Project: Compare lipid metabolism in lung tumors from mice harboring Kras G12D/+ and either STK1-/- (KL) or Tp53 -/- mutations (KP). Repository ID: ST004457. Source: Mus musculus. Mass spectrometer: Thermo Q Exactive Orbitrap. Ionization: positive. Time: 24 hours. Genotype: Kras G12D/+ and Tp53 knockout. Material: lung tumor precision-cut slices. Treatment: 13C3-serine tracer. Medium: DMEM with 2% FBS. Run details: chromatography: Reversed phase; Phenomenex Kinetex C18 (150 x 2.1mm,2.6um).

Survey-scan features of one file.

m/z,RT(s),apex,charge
1422.090,702,7.3e5,-
1597.128,702,6.7e5,-
1518.127,702,6.5e5,-
812.673,702,4.6e5,-
672.495,702,2.1e6,1
1476.098,702,1.5e6,1
1428.042,702,1.4e6,1
1472.106,702,1.4e6,1
1462.138,702,9.1e5,-
1530.075,702,7.1e5,-
841.578,703,3.8e6,-
1435.122,703,2.8e6,1
1472.066,703,1.6e6,1
1448.103,703,1.5e6,1
1565.132,703,9.6e5,-
1550.117,703,8.1e5,-
718.565,703,7.6e5,-
1545.091,704,1.3e6,-
770.510,704,1.8e6,1
1430.055,704,1.6e6,1
674.512,704,8.1e5,-
1423.057,705,3.8e6,-
856.584,705,3.7e6,1
746.511,705,2.4e6,1
1487.085,705,1.3e6,-
796.577,705,1.4e6,-
1425.063,705,1.1e6,-
820.606,705,1.0e6,-
752.521,706,1.1e6,-
693.516,706,1.5e6,-
704.594,706,1.1e6,-
921.773,706,9.8e5,-
844.587,707,2.0e6,-
930.840,707,1.1e6,-
719.597,707,3.0e6,-
549.488,707,2.6e6,-
1424.059,707,2.5e6,-
702.542,707,1.6e6,-
1454.058,707,1.5e6,1
556.530,707,1.1e6,-
531.462,707,1.0e6,-
984.895,707,1.0e6,-
771.513,707,1.0e6,-
1480.062,707,9.1e5,-
822.600,708,3.3e6,1
812.675,708,2.7e6,1
920.769,708,2.1e6,-
947.787,708,1.4e6,-
886.821,708,1.3e6,1
840.591,708,1.2e6,-
559.494,708,6.3e5,-
843.584,709,4.5e6,-
928.832,709,3.7e6,1
931.842,709,2.9e6,-
738.659,709,2.9e6,1
817.577,709,1.5e6,-
742.574,709,3.0e6,-
704.559,709,2.8e6,-
842.581,709,2.2e6,-
762.600,709,2.1e6,-
860.806,709,1.8e6,1
747.600,709,1.5e6,-
933.849,709,1.3e6,-
748.585,709,9.8e5,-
837.522,709,6.8e5,-
828.551,710,5.0e6,1
768.553,710,3.0e6,-
743.577,710,2.3e6,-
1512.102,710,1.9e6,-
804.574,710,1.9e6,1
506.493,710,1.2e6,-
1596.119,710,8.8e5,1
1575.130,710,8.0e5,-
1496.067,710,3.8e6,1
814.574,710,2.2e6,1
1570.083,710,2.2e6,1
524.504,710,7.5e5,-
1526.114,711,4.2e6,1
1488.100,711,2.6e6,-
990.701,711,1.3e6,1
1554.075,711,1.0e6,1
1528.037,711,1.1e6,1
1422.091,711,6.9e5,-
1551.130,711,5.7e5,1
623.503,712,1.8e6,1
1448.066,712,9.6e5,-
1572.122,712,1.4e6,1
786.503,712,1.0e6,-
1472.107,713,3.5e6,1
692.548,713,2.2e6,-
1480.075,713,1.1e6,1
1549.133,714,1.6e6,-
1460.067,714,1.1e6,-
1504.076,714,7.4e5,-
600.506,714,2.2e6,-
816.590,714,1.3e6,1
796.524,714,1.0e6,-
772.528,715,5.0e6,1
1504.036,715,2.5e6,1
1530.086,715,1.2e6,1
